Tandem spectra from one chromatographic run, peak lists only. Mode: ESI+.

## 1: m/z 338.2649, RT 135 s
mz,intensity
133.013,999
147.029,979
69.026,629
134.017,255
175.055,141
148.030,126
119.033,115
161.041,102
93.021,98
58.024,92
55.013,91
135.065,81
176.061,79
237.865,77
91.005,77
149.030,76
79.010,70
174.042,55
159.061,55
126.046,54
71.008,53
123.030,52
117.019,52
155.027,51
121.016,51
135.021,51
81.026,49
162.046,47
86.959,47
213.107,46
238.098,45
70.031,44
54.978,42
120.035,41
256.120,41
194.042,41

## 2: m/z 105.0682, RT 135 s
mz,intensity
50.983,999
76.993,284
64.996,134
49.978,101
73.969,62
74.977,60
62.982,51
91.006,43
51.987,36

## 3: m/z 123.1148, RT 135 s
mz,intensity
76.993,999
55.012,633
53.000,416
81.024,316
50.984,264
94.024,199
80.009,183
79.009,143
72.001,127
65.001,124
64.925,123
68.993,75
91.010,57
66.001,48
62.939,45
117.023,31

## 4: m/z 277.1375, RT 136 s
mz,intensity
58.024,999
133.012,693
69.025,633
91.008,416
93.022,413
81.025,384
147.064,298
55.014,280
114.985,276
148.034,276
54.977,252
67.013,246
147.026,231
105.021,226
72.891,223
56.008,219
79.008,191
76.992,182
56.018,181
135.065,177
104.056,165
134.019,148
189.036,143
174.050,132
129.013,131
165.074,128
188.060,124
189.071,120
107.035,116
149.044,113
147.944,110
107.048,109
122.993,108
85.022,108
52.999,106
95.037,97

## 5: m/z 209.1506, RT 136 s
mz,intensity
54.979,999
91.006,878
55.014,622
67.012,486
76.994,437
52.997,371
81.027,367
69.029,316
79.009,312
167.033,260
153.018,258
93.021,256
100.989,241
152.013,197
56.991,191
166.024,162
84.034,159
156.037,156
82.031,150
57.998,132
94.026,132
64.994,132
59.006,130
165.013,128
73.987,125
64.981,123
129.018,113
56.016,109
80.964,100
117.021,96
142.020,90
109.016,86
82.007,78
109.052,64
194.057,56
106.994,56

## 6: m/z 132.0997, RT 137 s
mz,intensity
58.024,999
76.993,429
50.984,285
91.007,238
115.004,96
92.013,91
116.005,87
64.994,84
59.029,79
103.006,75
60.038,73
77.997,67
52.998,60
81.027,57
117.022,56
62.980,55
105.021,54
93.020,49
90.003,47
56.010,43
72.004,37
55.012,32

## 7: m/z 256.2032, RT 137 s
mz,intensity
58.024,999
154.025,382
169.046,295
141.018,198
181.048,178
155.031,122
167.030,113
153.016,108
55.013,96
81.024,70
150.986,69
196.069,67
52.998,64
169.010,63
168.036,62
146.040,61
182.055,60
162.995,59
127.004,59
129.018,54
115.004,54
165.013,48
76.994,45
128.007,45
158.049,45
83.041,45
82.026,42
105.021,41
91.005,39
82.968,35
151.033,34
215.038,34
95.036,33
170.046,31
198.068,31
70.022,30

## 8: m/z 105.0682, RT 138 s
mz,intensity
50.984,999
76.995,259
49.977,207
64.997,164
53.001,95
54.979,79
62.981,70
91.007,69
77.996,32
74.980,30

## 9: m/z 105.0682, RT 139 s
mz,intensity
50.984,999
76.994,232
49.976,169
64.995,145
52.998,79
77.998,36

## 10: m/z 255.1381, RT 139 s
mz,intensity
121.014,999
81.026,755
91.007,727
105.022,518
55.014,364
76.994,359
96.964,341
79.008,340
119.034,292
95.038,292
128.013,276
107.039,247
122.017,242
107.000,224
93.023,195
69.028,193
68.015,171
94.030,161
67.014,142
75.942,142
84.962,138
80.015,131
72.964,131
142.024,129
108.040,124
109.014,124
80.987,110
131.033,110
135.064,107
57.027,101
186.081,99
103.008,96
129.012,92
95.003,92
54.978,86
99.043,86

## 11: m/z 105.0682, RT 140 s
mz,intensity
50.984,999
76.994,507
64.996,346
49.977,241
52.999,133
67.011,129
91.007,88
62.981,81
51.987,71
54.000,54
74.874,30

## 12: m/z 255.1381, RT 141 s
mz,intensity
121.015,999
91.008,825
76.995,807
54.977,646
105.019,626
107.035,548
69.027,531
79.009,465
93.022,456
81.025,431
106.999,425
141.018,351
95.042,329
108.041,318
110.978,314
60.967,314
57.028,306
119.037,283
55.014,271
122.019,259
67.009,259
123.027,238
104.010,231
135.065,201
162.977,199
165.012,198
70.020,182
144.036,182
149.076,168
80.015,166
133.047,159
131.996,157
143.031,151
109.036,148
122.047,138
147.984,136

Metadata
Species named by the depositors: Marine sponges, algae and tunicates
Study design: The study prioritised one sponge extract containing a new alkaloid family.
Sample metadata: method: UPLC-QTOF MS/MS, Agilent 6545; extract: n-BuOH partition of EtOH extract; material: marine sponge n-BuOH extract
Title: Marine Specimens Lab
